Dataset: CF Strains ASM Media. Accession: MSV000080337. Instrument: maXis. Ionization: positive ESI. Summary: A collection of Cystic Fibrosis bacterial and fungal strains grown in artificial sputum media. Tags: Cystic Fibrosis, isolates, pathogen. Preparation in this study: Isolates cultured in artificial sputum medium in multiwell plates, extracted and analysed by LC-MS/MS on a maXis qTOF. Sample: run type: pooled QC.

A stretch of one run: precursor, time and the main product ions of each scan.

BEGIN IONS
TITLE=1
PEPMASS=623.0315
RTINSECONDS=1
248.9755 13
269.9316 23
270.9442 14
272.9832 14
274.9310 18
287.9382 10
289.9394 17
290.9218 15
308.9349 19
331.9539 10
332.9385 18
351.9541 10
352.9400 21
353.9488 11
371.9668 11
391.9771 9
393.9740 31
413.9777 13
414.9779 12
415.9702 22
434.9615 17
455.9425 13
455.9849 30
457.9875 11
475.9961 55
477.9920 42
478.9778 12
494.0111 23
520.0052 14
540.0051 84
541.0204 15
542.0132 9
558.0165 64
559.0273 9
623.0310 100
END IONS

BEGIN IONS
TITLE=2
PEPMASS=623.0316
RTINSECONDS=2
270.9819 12
287.9580 32
289.9426 28
290.9293 12
331.9650 12
333.9492 12
351.9659 14
352.9413 20
353.9492 15
375.7924 18
393.9726 43
394.9607 14
416.9572 16
455.9807 36
475.9853 12
477.0129 23
477.9915 23
478.9797 15
540.0078 100
541.0040 31
558.0215 40
623.0300 87
END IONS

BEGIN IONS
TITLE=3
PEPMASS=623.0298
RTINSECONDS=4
186.9668 16
250.9142 11
254.9292 15
272.9535 14
288.9327 17
291.9413 13
313.9547 17
331.9608 44
351.9678 23
373.9655 13
377.7715 15
393.9758 25
413.9748 29
415.9743 14
435.9767 10
455.9883 53
457.9746 18
476.0002 38
476.9906 9
477.9900 44
478.9726 20
479.0117 15
494.0040 13
496.0029 17
538.8208 14
540.0054 100
541.0087 20
558.0132 28
559.0256 21
623.0287 68
END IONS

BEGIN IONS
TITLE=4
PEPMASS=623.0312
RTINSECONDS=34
125.9908 9
158.9713 11
202.0193 11
269.9436 8
270.9701 9
274.9401 7
329.9549 8
331.9488 7
351.9638 10
353.9693 7
354.9308 10
371.9701 6
393.9822 17
413.9760 13
414.9666 13
415.9770 14
455.9919 12
457.9957 10
475.9892 16
477.9916 40
540.0075 72
541.0137 8
558.0179 18
559.0239 9
560.0134 11
623.0334 100
END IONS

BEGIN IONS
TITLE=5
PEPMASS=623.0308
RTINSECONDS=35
186.9581 14
248.9737 11
268.9907 14
290.0039 15
309.9494 10
333.9439 17
354.9425 13
393.9782 18
413.9776 16
414.9731 13
455.9821 12
456.0276 16
456.9918 16
457.9847 17
476.0054 10
477.9848 12
492.1178 14
519.9978 20
540.0042 73
541.0128 16
558.0249 39
623.0319 100
END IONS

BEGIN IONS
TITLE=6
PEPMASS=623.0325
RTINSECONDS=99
100.9778 12
105.9864 16
125.9908 16
127.9912 13
207.9790 13
208.9577 12
231.9112 14
245.9299 13
249.7823 15
271.0065 13
289.9361 32
308.9315 14
331.9547 32
349.9713 18
353.9567 19
375.4072 12
393.9697 67
395.1447 17
395.9725 14
413.9762 14
415.0112 15
415.9765 38
428.6799 12
430.8434 13
455.9870 20
475.9959 26
477.9893 40
493.9980 13
531.8396 13
540.0079 100
540.1279 18
541.0152 19
558.0180 24
580.1821 12
602.0357 15
623.0299 86
END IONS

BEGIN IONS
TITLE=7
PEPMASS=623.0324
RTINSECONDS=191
176.1413 19
204.9743 17
215.9724 18
267.9458 22
269.9376 30
288.9860 30
292.9192 17
294.8753 16
315.0093 22
315.1963 17
325.0048 20
330.0159 17
330.9627 21
331.9551 27
351.0061 19
351.9154 22
353.9574 31
393.9742 16
397.9595 22
408.8308 17
413.9802 17
416.9760 25
433.9727 19
455.9953 34
456.0262 21
477.9847 84
478.9923 18
487.2486 19
504.4401 23
540.0059 100
540.0728 17
540.9984 29
558.0202 75
562.1776 19
602.1337 17
623.0292 92
END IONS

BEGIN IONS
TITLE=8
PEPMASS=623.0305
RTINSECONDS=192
101.9870 15
131.0037 16
189.0103 14
233.0872 13
245.9579 19
247.9259 14
252.9306 12
269.9331 22
287.9425 13
309.9700 12
331.9649 13
336.9448 12
364.8636 12
371.9411 15
372.0139 13
374.0142 12
374.9643 24
393.9713 12
414.9802 12
417.0180 16
455.9900 15
456.0360 12
475.4295 13
477.9913 51
483.0273 12
484.2470 12
490.9540 15
519.9963 13
540.0022 100
541.0080 23
541.0983 15
558.0202 32
560.0298 14
594.6641 14
621.2820 12
623.0336 62
END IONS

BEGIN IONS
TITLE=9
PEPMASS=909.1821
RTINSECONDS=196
117.8621 10
156.0081 9
162.0415 8
279.0922 20
301.0729 39
301.1306 9
302.0749 7
323.0604 16
353.0104 10
353.0465 8
361.1335 8
389.0286 10
391.0348 8
535.1049 9
536.9873 9
541.0901 7
559.0764 11
595.1203 19
596.1158 12
597.1111 8
599.4593 8
608.6588 8
612.0818 8
613.1306 100
614.1377 15
614.2280 8
615.1339 20
616.1431 10
627.1486 7
631.1479 32
631.2272 9
632.1315 10
633.0953 12
633.1098 15
636.8934 8
677.9796 8
END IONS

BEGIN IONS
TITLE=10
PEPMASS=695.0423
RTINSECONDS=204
156.0126 29
157.0164 12
211.1067 7
212.7562 6
271.0329 100
272.0349 18
273.0265 13
274.0253 7
276.0164 10
293.0139 7
293.0583 6
294.0188 8
401.0142 13
415.0556 10
420.9526 9
425.0232 11
425.5042 7
426.0087 6
426.5094 10
470.9324 8
503.9619 8
539.0056 8
557.6848 7
578.9974 61
580.0018 28
580.9948 9
582.0073 9
582.9910 7
594.7367 7
597.0091 38
598.0167 10
598.5629 6
599.0090 10
618.9980 12
620.0301 12
624.0050 7
END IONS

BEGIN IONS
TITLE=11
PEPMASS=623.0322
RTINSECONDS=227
112.9992 13
125.9982 12
194.1166 15
267.9424 13
268.9243 14
288.8101 15
291.9638 17
294.8307 14
309.0121 14
312.0068 13
331.9552 20
336.8725 13
345.1093 17
351.9659 16
373.9720 21
391.9703 14
393.9735 16
395.9592 25
398.8441 16
413.9819 34
437.9196 14
455.9923 13
457.9995 13
475.9413 15
476.0016 22
477.9871 44
478.0643 13
478.9968 20
509.0219 13
540.0062 100
541.0091 17
548.6526 13
556.9296 14
558.0170 61
621.0494 13
623.0300 92
END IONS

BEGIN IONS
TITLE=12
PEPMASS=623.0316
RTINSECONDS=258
179.0844 14
212.9216 17
241.9466 18
243.9419 19
260.9055 15
269.0009 16
290.9219 16
291.9433 17
308.9664 17
309.8126 15
309.9576 15
329.9486 16
331.9498 17
342.0290 15
373.9604 14
374.9605 17
393.9758 18
394.9629 15
399.9881 17
413.9713 36
415.9713 14
416.9548 14
431.1693 14
433.9814 16
455.9962 20
456.9890 24
458.9655 16
474.8403 15
475.9855 27
476.0279 15
477.9869 30
480.0089 16
540.0016 74
558.0198 29
619.7916 15
623.0345 100
END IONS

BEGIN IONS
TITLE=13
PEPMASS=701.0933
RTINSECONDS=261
283.3366 4
333.0641 54
334.0666 12
335.0688 4
355.0449 100
356.0455 26
357.0411 10
385.0665 4
391.0173 9
END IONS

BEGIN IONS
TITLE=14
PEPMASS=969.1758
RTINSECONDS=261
297.0089 10
308.0970 7
311.0794 42
312.0840 9
313.1279 6
328.7530 6
333.0620 32
334.0689 7
335.0543 9
336.0593 6
347.0767 7
347.1396 7
355.0478 13
356.0553 9
357.0312 6
367.0427 6
380.9428 7
504.5736 9
523.9748 6
524.5812 8
637.8007 8
639.6142 6
656.1949 7
658.8199 9
659.1043 100
659.1881 8
660.1074 38
660.2136 10
661.0967 19
662.1011 10
665.1301 6
683.0914 6
715.0499 6
720.0445 8
753.0699 7
856.9379 7
END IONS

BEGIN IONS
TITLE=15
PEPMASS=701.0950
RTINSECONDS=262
333.0642 54
334.0652 9
335.0612 6
355.0455 100
355.0990 5
356.0464 19
357.0443 12
520.0012 4
END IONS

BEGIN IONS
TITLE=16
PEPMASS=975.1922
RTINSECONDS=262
333.0630 15
335.0620 4
355.0453 100
356.0493 20
357.0410 6
END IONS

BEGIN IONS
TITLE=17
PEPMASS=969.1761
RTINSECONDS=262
260.9249 7
311.0816 14
327.0685 7
333.0626 19
334.0509 7
344.1389 8
347.0583 8
349.1166 9
351.1364 8
355.0485 63
411.0604 9
487.0598 10
491.1967 7
505.0931 9
508.7260 9
513.0618 14
521.0488 12
594.0344 14
635.1129 9
645.0858 7
659.0992 100
659.4938 10
660.1028 11
661.1129 15
661.1494 9
662.0845 7
662.7189 9
681.0774 10
682.1620 7
723.0777 9
725.0782 8
760.7814 7
769.0470 8
794.9587 9
806.0270 7
911.1358 7
END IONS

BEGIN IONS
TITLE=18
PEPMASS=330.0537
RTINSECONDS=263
108.0467 53
109.0449 63
110.0686 72
127.0462 67
131.0020 51
155.0633 54
156.0108 91
156.0741 100
172.8642 81
180.9675 36
182.8819 38
212.0321 62
241.0694 59
245.1015 64
255.1359 73
271.1702 42
284.2878 80
304.8990 41
311.0841 47
END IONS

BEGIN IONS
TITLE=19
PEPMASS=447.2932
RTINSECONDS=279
110.0791 12
131.0031 8
144.9873 10
184.9766 9
187.0397 11
204.0589 6
206.9341 13
226.9225 6
254.9300 10
258.1869 10
271.0950 6
285.1063 9
285.1365 8
290.9018 7
321.0214 10
324.9654 12
339.1861 11
341.2320 8
371.0258 6
385.0395 6
422.7005 9
429.0301 8
440.0356 7
447.2922 100
END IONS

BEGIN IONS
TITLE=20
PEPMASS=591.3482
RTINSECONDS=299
91.0568 5
191.0867 6
205.0983 5
233.1319 18
234.1349 5
278.1895 100
279.1922 22
END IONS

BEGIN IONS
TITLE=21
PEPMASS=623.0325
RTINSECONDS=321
125.9979 16
188.9584 20
210.9105 14
214.8403 17
229.9568 16
245.9344 15
247.9285 17
290.8813 17
290.9287 15
291.9367 17
331.9453 24
351.9546 15
353.9543 17
393.9687 18
395.9750 21
408.9833 17
413.9751 23
414.2827 15
416.9834 18
428.8075 14
432.5244 19
455.2173 14
455.9848 28
475.9915 22
477.9888 63
515.5862 14
540.0064 62
540.0771 16
541.9960 15
547.6660 18
558.0224 29
558.0936 14
559.0158 18
614.7247 16
620.7918 18
623.0344 100
END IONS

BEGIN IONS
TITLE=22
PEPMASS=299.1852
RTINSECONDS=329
80.9178 6
102.8865 7
113.9947 9
118.8612 6
119.1105 5
128.9490 6
144.9922 11
184.1142 54
185.1121 16
196.1128 9
209.0960 9
212.1077 46
213.1134 9
215.1029 10
218.0781 10
240.0985 8
249.0669 8
258.9446 4
268.0969 100
268.1446 4
269.1022 15
270.0881 6
271.1149 7
271.8518 5
286.1028 8
293.0249 5
END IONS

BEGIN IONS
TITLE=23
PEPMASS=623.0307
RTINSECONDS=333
103.8503 14
162.0488 12
204.1354 11
248.9819 12
268.9854 14
274.9278 12
287.9493 14
298.8205 12
299.0817 13
322.1052 67
322.1391 11
323.1055 52
329.9579 11
331.9578 12
393.9676 18
394.0115 12
395.9618 12
396.0501 11
413.7811 12
413.9823 28
416.9640 12
435.9749 12
457.9841 11
476.0714 10
477.9821 27
478.9963 18
503.0254 11
540.0050 62
540.1233 11
541.0042 21
558.0267 13
591.8367 14
598.9036 11
601.0363 12
621.4246 25
623.0322 100
END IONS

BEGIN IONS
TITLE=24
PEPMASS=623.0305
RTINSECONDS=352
106.0473 16
196.1570 19
212.9211 16
229.9833 19
241.1119 16
267.9352 19
268.9807 17
269.9368 16
271.0091 17
289.9371 22
306.8624 14
311.0201 18
321.9363 16
327.9562 16
329.1164 15
333.9500 24
336.9519 16
349.9704 15
351.9814 19
352.0187 23
353.9739 18
354.9975 16
371.9556 15
382.8064 18
394.9146 19
403.8488 15
413.9758 25
415.9646 20
455.9823 24
477.9912 44
540.0066 58
540.3114 15
540.9985 22
542.0038 16
558.0105 28
623.0300 100
END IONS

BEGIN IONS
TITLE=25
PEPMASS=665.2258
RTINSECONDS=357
133.0873 4
232.9475 5
268.0919 4
331.1431 5
336.1215 11
337.1150 4
337.1450 6
352.0951 100
352.1759 5
353.0962 22
354.0948 21
390.0967 5
408.0227 5
408.1174 4
434.7468 5
END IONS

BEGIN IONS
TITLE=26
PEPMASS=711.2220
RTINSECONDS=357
336.1216 45
337.1223 23
371.0903 5
388.0740 5
398.0907 85
399.0916 34
400.0994 6
416.1000 100
416.1874 4
417.1039 23
418.1079 6
434.1101 4
501.2299 4
711.2190 7
END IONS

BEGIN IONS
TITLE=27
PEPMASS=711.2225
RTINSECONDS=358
258.0802 4
336.1210 24
337.1241 14
390.0870 4
398.0903 75
399.0961 16
400.0967 4
416.1009 100
417.1044 21
418.1007 4
711.2136 7
END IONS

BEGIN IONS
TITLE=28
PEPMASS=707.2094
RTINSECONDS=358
49.9599 7
160.8011 6
164.9641 8
173.9346 7
184.0717 14
185.0764 6
241.1120 7
263.2771 8
280.0654 6
336.1209 100
337.1235 43
339.1782 11
346.0994 8
360.0835 8
364.0741 8
367.1299 6
378.0846 6
388.0614 14
389.0787 6
390.1003 9
398.0921 29
399.0944 11
406.0655 7
412.0599 8
416.1026 77
416.5106 10
417.1126 8
419.6931 6
426.0782 7
428.0970 10
464.1154 7
530.1169 7
559.0280 8
581.0437 7
649.2671 7
668.2615 10
END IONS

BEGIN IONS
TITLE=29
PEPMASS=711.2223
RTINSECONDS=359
138.0634 5
184.0690 7
251.1380 6
258.0842 5
276.0889 6
278.8704 5
278.9069 6
285.1964 6
287.8580 6
303.1275 5
336.1187 24
337.1283 6
338.1224 10
346.0948 6
388.0598 5
390.0909 5
397.6694 7
398.0914 87
398.1730 6
399.0935 20
407.9343 5
414.4099 6
416.1016 100
416.8960 6
417.1071 18
417.2492 5
418.1043 10
420.0963 6
449.0204 6
525.8234 7
602.0594 7
636.3600 5
639.0959 6
645.0648 9
687.6182 6
691.0681 7
END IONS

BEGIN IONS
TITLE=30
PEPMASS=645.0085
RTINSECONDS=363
268.0972 10
314.1400 18
336.1212 100
END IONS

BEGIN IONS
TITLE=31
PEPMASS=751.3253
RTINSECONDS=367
100.9458 6
129.0481 10
155.0063 8
198.8561 8
231.9293 9
248.1105 7
256.8181 8
335.1161 7
335.8952 7
335.9936 6
336.1207 100
336.1722 13
337.1219 26
338.1163 7
339.3835 9
355.0282 7
365.1067 8
370.7345 6
396.7188 11
418.2123 8
437.2032 9
438.1935 8
453.0228 7
468.7221 6
529.8884 7
534.6620 8
547.6425 7
583.3751 10
590.0969 9
606.0073 6
607.0501 7
608.9519 10
624.9986 10
635.7037 8
642.5987 9
713.9126 8
END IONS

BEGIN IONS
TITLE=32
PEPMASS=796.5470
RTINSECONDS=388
86.0940 19
118.0885 19
119.9796 13
172.0626 16
249.1543 19
267.0904 17
302.9338 13
371.1670 13
418.1066 20
445.2502 13
450.6987 13
460.8240 18
464.6982 14
465.1997 21
538.2121 20
539.1718 20
563.1813 19
569.6816 11
582.9957 16
587.1067 14
607.0843 13
614.9905 11
650.8242 11
651.0870 13
741.0081 24
758.9944 23
777.4402 14
779.0594 26
792.6171 13
793.5295 13
796.5482 100
END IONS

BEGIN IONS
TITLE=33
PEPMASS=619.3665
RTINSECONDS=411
115.0773 28
147.9897 23
153.1410 32
189.9598 23
193.1098 34
222.8919 27
228.9661 23
245.9455 29
269.9309 26
270.9836 26
289.8922 33
302.8233 25
304.8190 24
308.9909 27
311.9506 27
328.9513 30
353.9542 23
374.0104 26
395.9473 23
413.9860 46
415.9771 26
436.0620 39
455.9826 27
456.9917 42
457.9781 28
460.8370 24
465.9463 29
472.3270 24
477.9878 96
482.1411 23
490.2101 23
499.4429 31
540.0079 100
556.6013 24
558.0079 72
589.4308 29
END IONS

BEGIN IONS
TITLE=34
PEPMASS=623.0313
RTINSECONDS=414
125.9930 14
147.0190 27
164.9361 22
177.0101 16
182.9650 16
191.9662 19
208.9670 19
250.0052 17
267.9389 16
289.9508 19
292.9282 18
330.1418 16
340.9634 20
343.0257 20
351.9590 29
356.9520 16
392.8244 18
400.1747 17
413.9845 19
416.0135 15
425.1350 20
430.8223 16
455.9886 25
476.0840 21
477.9886 41
478.0812 20
478.9926 19
490.2097 17
540.0062 100
540.0684 15
558.0256 64
596.8325 18
609.8152 17
621.3807 19
621.5195 15
623.0327 89
END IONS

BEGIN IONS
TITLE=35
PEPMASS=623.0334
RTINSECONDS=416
164.9411 17
165.0841 18
195.1229 19
209.1241 25
218.8678 20
227.9592 18
233.1886 18
247.1687 19
284.2001 18
291.9439 21
292.9355 22
298.9403 17
301.9932 18
331.9593 25
353.9648 19
373.9621 19
393.8925 21
406.3738 17
413.9749 17
414.1283 23
455.9916 23
477.9913 32
495.9875 18
537.9626 17
539.3743 17
540.0006 100
540.0901 25
542.0026 24
558.0153 78
574.3735 18
577.0015 19
619.2910 18
619.3751 25
621.0335 17
621.4102 17
623.0326 62
END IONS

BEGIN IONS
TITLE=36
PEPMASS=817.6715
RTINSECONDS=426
86.0995 11
140.0700 10
153.1237 12
175.1374 14
184.0750 100
411.3788 9
420.9443 8
431.8504 6
437.0211 8
448.7552 9
449.3786 13
451.2262 11
457.0424 15
523.0784 11
550.7493 9
633.5731 12
673.6061 8
678.6302 12
686.9200 12
706.3637 11
708.7696 6
711.9590 7
713.5352 10
740.9808 7
750.2734 9
756.4224 7
758.9558 8
767.0823 9
775.1083 13
777.0464 6
792.4713 11
799.6840 6
807.4715 6
813.5552 9
815.6811 9
817.6824 11
END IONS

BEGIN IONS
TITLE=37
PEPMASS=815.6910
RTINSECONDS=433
184.0732 100
185.0762 12
186.0784 8
218.9148 9
244.0988 8
413.1261 5
441.2535 7
461.2637 13
462.0068 5
508.1295 8
631.6515 5
653.8802 9
659.6107 7
676.6279 8
700.2278 7
738.0512 6
738.1214 5
743.2934 8
753.5879 7
773.9523 9
799.7012 8
801.2421 9
END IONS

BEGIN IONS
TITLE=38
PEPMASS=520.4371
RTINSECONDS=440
149.0272 12
150.0207 7
161.0156 8
185.0793 9
203.7976 8
209.1244 6
239.1535 7
242.1477 5
242.2834 100
243.2471 5
243.2885 17
244.2970 10
256.7705 6
261.1079 7
277.1406 6
279.1562 5
301.1414 15
301.1721 8
369.9466 8
385.1758 8
389.1810 7
394.0076 7
409.2084 5
413.0294 4
480.4970 8
517.3333 9
END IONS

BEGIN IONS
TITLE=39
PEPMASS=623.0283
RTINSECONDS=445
87.0519 16
125.9934 17
173.1408 15
183.9609 15
199.9476 17
204.9736 19
212.9216 15
232.9835 19
264.2672 18
311.9384 14
318.9508 18
321.2055 16
329.9896 14
331.9606 14
351.9888 15
353.3813 14
353.9533 15
354.0056 23
355.0274 21
391.9642 18
394.0144 19
397.0110 14
413.9806 19
415.9691 24
416.9603 17
455.9877 29
456.0460 17
477.9843 40
493.9923 17
540.0067 50
541.0102 20
558.0214 49
589.5838 14
620.3593 18
621.4169 35
623.0277 100
END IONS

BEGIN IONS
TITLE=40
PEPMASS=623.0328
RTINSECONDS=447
125.9951 16
128.1575 13
135.1176 13
155.0334 13
208.0160 15
273.9461 14
290.9249 12
309.9592 15
311.9429 12
333.9559 12
346.6986 14
351.9631 20
353.9649 12
357.2824 12
385.1440 12
393.9644 12
413.9827 13
414.9661 12
416.9583 12
450.3860 14
455.9795 18
475.9996 19
477.9968 24
478.9710 12
508.2052 13
539.6653 12
540.0019 100
541.0102 25
558.0162 28
560.0339 13
617.0472 13
619.1426 14
619.3405 14
619.3999 14
620.4442 15
623.0280 72
END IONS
